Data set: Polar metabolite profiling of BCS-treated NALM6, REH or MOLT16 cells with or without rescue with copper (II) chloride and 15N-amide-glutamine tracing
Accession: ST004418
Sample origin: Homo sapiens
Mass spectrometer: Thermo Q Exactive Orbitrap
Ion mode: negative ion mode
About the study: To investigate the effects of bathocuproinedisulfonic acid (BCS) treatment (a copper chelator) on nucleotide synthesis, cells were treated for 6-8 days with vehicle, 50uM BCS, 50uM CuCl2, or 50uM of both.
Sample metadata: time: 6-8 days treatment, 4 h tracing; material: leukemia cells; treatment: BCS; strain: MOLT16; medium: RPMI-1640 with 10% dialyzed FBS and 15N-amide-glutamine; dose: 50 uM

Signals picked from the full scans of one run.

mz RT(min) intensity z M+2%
396.934 6.82 4.5e5 - -
626.953 6.82 4.3e5 - -
257.871 6.82 3.9e5 - -
258.090 6.82 3.6e5 - -
156.003 6.82 3.4e5 - -
306.844 6.82 3.3e5 - -
286.920 6.82 3.2e5 - -
472.944 6.82 2.6e5 - -
585.981 6.82 2.5e5 - -
244.008 6.82 2.4e5 - -
289.038 6.82 2.3e5 - -
307.126 6.82 2.2e5 - -
126.021 6.82 2.2e5 - -
309.994 6.82 2.1e5 - -
595.983 6.82 1.9e5 - -
288.975 6.82 1.9e5 - -
271.036 6.82 1.8e5 - -
372.959 6.83 3.3e5 - -
588.993 6.83 1.7e5 - -
217.021 6.84 1.3e6 - -
306.971 6.84 6.6e5 - -
294.994 6.84 3.1e5 - -
260.969 6.84 2.4e5 - -
161.037 6.84 2.2e5 - -
135.022 6.84 2.1e5 - -
94.996 6.84 1.9e5 - -
183.989 6.84 1.4e5 - -
123.011 6.86 4.3e5 - -
97.041 6.86 2.3e5 - -
270.102 6.86 1.8e5 - -
382.982 6.86 1.7e5 - -
171.141 6.89 1.9e5 - -
343.968 6.89 1.8e5 - -
261.975 6.89 1.3e5 - -
394.765 6.91 3.2e5 - -
306.962 6.91 1.3e5 - -
112.990 6.99 1.2e6 - -
122.026 6.99 3.2e5 - -
199.992 6.99 1.3e5 - -
726.995 7.01 1.9e6 1 -
99.009 7.01 1.7e6 - -
555.021 7.01 1.4e6 - -
84.333 7.01 3.0e5 - -
153.993 7.01 2.6e5 - -
347.027 7.01 2.5e5 - -
115.042 7.01 2.5e5 - -
277.018 7.01 2.2e5 - -
275.029 7.01 1.5e5 - -
157.088 7.01 1.3e5 - -
554.009 7.03 1.3e5 - -
780.949 7.04 4.9e5 1 -
187.023 7.04 3.8e5 - -
608.975 7.04 2.6e5 1 -
802.930 7.04 2.0e5 - -
148.035 7.04 1.9e5 - -
236.998 7.04 1.4e5 - -
159.016 7.04 1.3e5 - -
75.009 7.06 9.3e5 - -
384.975 7.06 4.3e5 1 -
394.751 7.06 3.4e5 - -
245.016 7.08 2.0e6 1 7
395.957 7.08 8.0e5 - -
537.011 7.08 6.6e5 1 -
246.024 7.08 6.0e5 - -
553.006 7.08 5.1e5 - -
316.040 7.08 4.5e5 - -
458.904 7.08 2.4e5 - -
321.986 7.08 2.2e5 - -
286.920 7.08 1.8e5 - -
307.004 7.08 1.5e5 - -
261.011 7.08 1.5e5 - -
116.073 7.09 1.3e6 - -
145.016 7.09 1.1e6 - -
122.087 7.09 9.3e5 - -
303.975 7.09 8.9e5 - -
395.176 7.09 6.4e5 1 -
394.761 7.09 6.2e5 - -
213.993 7.09 4.7e5 - -
277.944 7.09 4.5e5 - -
153.994 7.09 4.0e5 - -
192.024 7.09 3.7e5 - -
189.005 7.09 3.6e5 - -
254.016 7.09 3.6e5 - -
199.011 7.09 3.5e5 - -
556.024 7.09 3.5e5 - -
233.982 7.09 3.1e5 - -
834.903 7.09 2.7e5 - -
352.971 7.09 2.7e5 - -
100.004 7.09 2.6e5 - -
84.333 7.09 2.3e5 - -
306.968 7.09 2.3e5 - -
72.993 7.09 2.3e5 - -
132.058 7.09 2.3e5 - -
295.886 7.09 1.9e5 - -
230.982 7.09 1.9e5 - -
233.156 7.09 1.8e5 - -
148.053 7.09 1.7e5 - -
223.019 7.09 1.6e5 - -
124.996 7.09 1.5e5 - -
417.951 7.10 1.8e5 - -
396.935 7.10 1.4e5 - -
151.982 7.11 6.5e5 - -
226.997 7.11 5.9e5 - -
201.027 7.11 5.9e5 - -
409.045 7.11 3.1e5 - -
141.019 7.11 2.9e5 - -
234.035 7.11 2.2e5 - -
228.994 7.11 2.0e5 - -
199.992 7.11 1.8e5 - -
228.979 7.11 1.7e5 - -
363.018 7.11 1.6e5 - -
275.030 7.11 1.5e5 - -
408.060 7.11 1.3e5 - -
348.997 7.11 1.3e5 - -
355.053 7.16 1.9e6 1 -
177.042 7.16 1.2e6 - -
337.042 7.16 4.9e5 - -
527.026 7.16 1.7e5 - -
323.063 7.18 1.4e6 1 -
728.993 7.18 7.2e5 1 60
782.946 7.18 5.9e5 - -
134.051 7.18 5.1e5 - -
386.974 7.18 4.7e5 - -
335.044 7.18 2.3e5 - -
364.043 7.18 1.9e5 - -
261.043 7.18 1.4e5 - -
347.038 7.18 1.3e5 - -
382.966 7.20 7.2e5 - -
378.989 7.20 4.4e5 1 -
291.009 7.20 3.7e5 - -
395.168 7.20 2.0e5 - -
292.012 7.20 1.9e5 - -
368.982 7.20 1.4e5 - -
121.001 7.21 1.9e6 - -
247.027 7.21 7.4e5 1 -
288.976 7.21 3.1e5 - -
122.009 7.21 2.0e5 - -
246.031 7.21 1.7e5 - -
319.049 7.21 1.5e5 - -
363.039 7.23 1.3e6 - -
291.054 7.23 2.0e5 - -
393.050 7.23 1.8e5 - -
394.753 7.23 1.5e5 - -
165.998 7.23 1.2e6 - -
155.011 7.23 9.6e5 - -
115.005 7.23 7.4e5 - -
158.016 7.23 7.3e5 - -
111.022 7.23 7.1e5 - -
140.001 7.23 6.6e5 - -
203.038 7.23 3.4e5 - -
362.043 7.23 3.4e5 - -
364.973 7.23 3.4e5 - -
203.021 7.23 3.0e5 - -
254.016 7.23 2.5e5 - -
365.022 7.23 2.0e5 - -
381.971 7.23 1.9e5 - -
365.174 7.23 1.8e5 - -
91.250 7.23 1.5e5 - -
189.042 7.23 1.4e5 - -
125.026 7.23 1.3e5 - -
352.016 7.25 2.8e5 - -
119.037 7.26 2.1e6 - -
304.068 7.26 1.7e6 1 -
111.010 7.26 1.6e6 - -
335.063 7.26 1.6e6 1 -
99.009 7.26 1.6e6 - -
241.021 7.26 1.4e6 1 6
167.006 7.26 1.1e6 - -
150.003 7.26 1.0e6 - -
172.027 7.26 9.7e5 - -
207.052 7.26 9.0e5 - -
217.036 7.26 8.6e5 - -
157.027 7.26 8.1e5 - -
146.048 7.26 7.6e5 - -
275.022 7.26 6.8e5 1 -
113.037 7.26 6.5e5 - -
197.032 7.26 6.5e5 - -
71.014 7.26 6.5e5 - -
256.047 7.26 6.2e5 - -
142.016 7.26 5.5e5 - -
333.047 7.26 5.1e5 - -
231.052 7.26 4.9e5 - -
557.019 7.26 4.9e5 1 -
275.041 7.26 4.9e5 1 13
518.964 7.26 4.3e5 1 18
287.042 7.26 4.0e5 - -
249.062 7.26 3.7e5 - -
133.016 7.26 3.6e5 - -
307.068 7.26 3.2e5 - -
192.053 7.26 3.2e5 - -
247.047 7.26 3.1e5 - -
187.026 7.26 3.1e5 - -
235.047 7.26 3.0e5 - -
291.037 7.26 2.8e5 - -
158.024 7.26 2.8e5 - -
579.002 7.26 2.8e5 1 -
192.035 7.26 2.6e5 - -
245.031 7.26 2.6e5 - -
174.042 7.26 2.6e5 - -
76.012 7.26 2.5e5 - -
431.095 7.26 2.5e5 - -
193.036 7.26 2.5e5 - -
118.016 7.26 2.4e5 - -
289.057 7.26 2.4e5 - -
263.042 7.26 2.2e5 - -
116.037 7.26 2.0e5 - -
322.997 7.26 1.9e5 - -
202.037 7.26 1.9e5 - -
353.073 7.26 1.8e5 - -
244.008 7.26 1.8e5 - -
140.037 7.26 1.7e5 - -
148.035 7.26 1.7e5 - -
407.065 7.26 1.7e5 - -
151.053 7.26 1.7e5 - -
305.052 7.26 1.7e5 - -
200.058 7.26 1.7e5 - -
159.998 7.26 1.7e5 - -
423.060 7.26 1.6e5 - -
155.048 7.26 1.6e5 - -
507.018 7.26 1.6e5 - -
203.057 7.26 1.5e5 - -
129.057 7.26 1.5e5 - -
221.031 7.26 1.5e5 - -
143.036 7.26 1.4e5 - -
286.057 7.26 1.4e5 - -
257.031 7.26 1.4e5 - -
165.068 7.26 1.4e5 - -
351.960 7.26 1.4e5 - -
504.082 7.26 1.3e5 - -
73.030 7.26 1.3e5 - -
753.975 7.26 1.3e5 - -
353.037 7.28 3.1e5 - -
120.072 7.28 6.3e5 - -
121.031 7.28 5.5e5 - -
127.005 7.28 4.5e5 - -
201.983 7.28 3.6e5 - -
169.016 7.28 1.5e5 - -
188.021 7.31 2.2e5 - -
161.011 7.33 1.7e6 - -
361.023 7.33 1.4e6 1 -
103.004 7.33 1.4e6 - -
175.026 7.33 7.6e5 - -
409.044 7.33 6.5e5 1 -
315.017 7.33 5.2e5 - -
593.960 7.33 4.0e5 - -
406.044 7.33 3.0e5 - -
360.026 7.33 2.9e5 - -
349.023 7.33 2.8e5 - -
387.821 7.33 2.7e5 - -
126.021 7.33 2.6e5 - -
408.047 7.33 2.3e5 - -
372.972 7.33 2.0e5 - -
373.022 7.33 1.9e5 - -
274.482 7.33 1.7e5 - -
296.476 7.35 2.0e5 - -
334.991 7.35 1.3e5 - -
85.030 7.35 1.4e6 - -
126.907 7.35 7.0e5 - -
131.000 7.35 3.8e5 - -
113.998 7.35 3.1e5 - -
187.099 7.35 2.7e5 - -
197.978 7.35 1.6e5 - -
104.036 7.35 1.3e5 - -
122.993 7.38 1.5e6 - -
275.980 7.38 1.4e6 - -
273.977 7.38 1.1e6 1 -
196.980 7.38 9.3e5 - -
303.975 7.38 8.5e5 1 -
322.003 7.38 7.9e5 1 -
261.981 7.38 6.0e5 - -
278.013 7.38 5.6e5 - -
405.029 7.38 5.6e5 1 -
200.019 7.38 5.5e5 - -
205.988 7.38 5.3e5 - -
232.974 7.38 5.2e5 - -
233.982 7.38 4.8e5 - -
283.265 7.38 4.5e5 - -
227.006 7.38 3.9e5 - -
394.930 7.38 3.9e5 - -
213.993 7.38 3.6e5 - -
594.981 7.38 3.6e5 1 -
153.993 7.38 3.4e5 - -
367.007 7.38 3.2e5 1 -
242.983 7.38 3.0e5 - -
608.975 7.38 2.6e5 1 -
406.992 7.38 2.6e5 - -
398.968 7.38 2.5e5 - -
154.964 7.38 2.0e5 - -
185.970 7.38 1.9e5 - -
107.993 7.38 1.8e5 - -
245.982 7.38 1.8e5 - -
273.062 7.38 1.8e5 - -
230.982 7.38 1.8e5 - -
395.015 7.38 1.8e5 - -
199.171 7.38 1.8e5 - -
135.988 7.38 1.7e5 - -
182.996 7.38 1.5e5 - -
395.995 7.38 1.3e5 - -
343.029 7.38 1.3e5 - -
124.996 7.40 1.4e5 - -
83.025 7.43 1.1e6 - -
91.030 7.43 5.0e5 - -
92.026 7.43 3.6e5 - -
132.058 7.43 2.7e5 - -
82.030 7.43 2.6e5 - -
148.053 7.43 2.3e5 - -
82.041 7.43 2.1e5 - -
124.053 7.43 2.0e5 - -
153.994 7.43 1.9e5 - -
183.001 7.43 1.7e5 - -
137.026 7.43 1.4e5 - -
80.965 7.45 9.5e5 - -
242.177 7.45 5.2e5 1 -
143.109 7.45 3.4e5 - -
159.031 7.45 1.7e5 - -
96.009 7.45 1.5e5 - -
244.047 7.45 1.4e5 - -
99.009 7.48 2.0e6 - -
242.029 7.48 1.6e6 1 7
265.057 7.48 1.4e6 1 -
397.041 7.48 1.1e6 1 -
409.044 7.48 7.0e5 - -
460.079 7.48 6.6e5 - -
294.994 7.48 6.2e5 - -
245.040 7.48 5.4e5 - -
303.036 7.48 4.9e5 - -
363.038 7.48 4.7e5 1 -
228.997 7.48 4.4e5 1 -
319.988 7.48 4.1e5 - -
113.026 7.48 3.6e5 - -
487.095 7.48 3.3e5 1 -
219.052 7.48 2.9e5 - -
465.070 7.48 2.4e5 - -
317.052 7.48 2.3e5 - -
372.972 7.48 2.0e5 - -
298.003 7.48 2.0e5 - -
475.071 7.48 1.9e5 - -
293.998 7.48 1.6e5 - -
381.032 7.48 1.6e5 - -
514.031 7.48 1.5e5 - -
373.022 7.48 1.5e5 - -
335.044 7.48 1.4e5 - -
189.092 7.50 1.7e5 - -
125.026 7.50 1.6e5 - -
167.990 7.50 1.5e5 - -
198.006 7.50 1.4e5 - -
84.009 7.50 1.4e5 - -
304.036 7.53 1.8e6 - -
220.036 7.53 9.9e5 - -
275.042 7.53 7.8e5 - -
406.044 7.53 7.3e5 - -
293.052 7.53 7.0e5 1 -
277.038 7.53 6.1e5 - -
453.090 7.53 5.5e5 - -
531.117 7.53 4.8e5 1 -
153.021 7.53 4.6e5 - -
215.021 7.53 4.2e5 - -
233.048 7.53 3.8e5 - -
263.066 7.53 3.7e5 - -
172.035 7.53 3.6e5 - -
247.047 7.53 2.7e5 - -
277.057 7.53 2.5e5 - -
469.085 7.53 2.2e5 - -
355.053 7.53 2.1e5 - -
169.016 7.53 1.9e5 - -
226.997 7.53 1.9e5 - -
207.024 7.53 1.7e5 - -
295.885 7.53 1.6e5 - -
260.055 7.57 1.5e5 - -
304.037 7.60 1.4e6 - -
320.044 7.60 1.3e6 1 10
130.016 7.60 1.1e6 - -
374.078 7.60 7.4e5 - -
277.038 7.60 6.3e5 1 17
323.043 7.60 6.0e5 1 -
365.036 7.60 3.9e5 - -
319.047 7.60 3.8e5 - -
297.047 7.60 3.5e5 - -
233.048 7.60 3.5e5 - -
253.003 7.60 3.2e5 - -
208.994 7.60 2.6e5 - -
458.904 7.60 2.0e5 - -
275.022 7.60 1.8e5 - -
249.043 7.60 1.8e5 - -
226.997 7.60 1.7e5 - -
295.886 7.60 1.7e5 - -
261.043 7.60 1.6e5 - -
245.031 7.60 1.6e5 - -
160.027 7.60 1.4e5 - -
288.976 7.60 1.3e5 - -
530.122 7.60 1.3e5 - -
476.086 7.62 5.0e5 1 17
275.014 7.65 2.1e6 - -
80.965 7.65 1.4e6 - -
228.014 7.65 1.2e6 1 45
132.058 7.65 5.9e5 - -
427.055 7.65 4.1e5 - -
123.017 7.65 4.0e5 - -
408.060 7.65 3.8e5 - -
148.053 7.65 3.7e5 - -
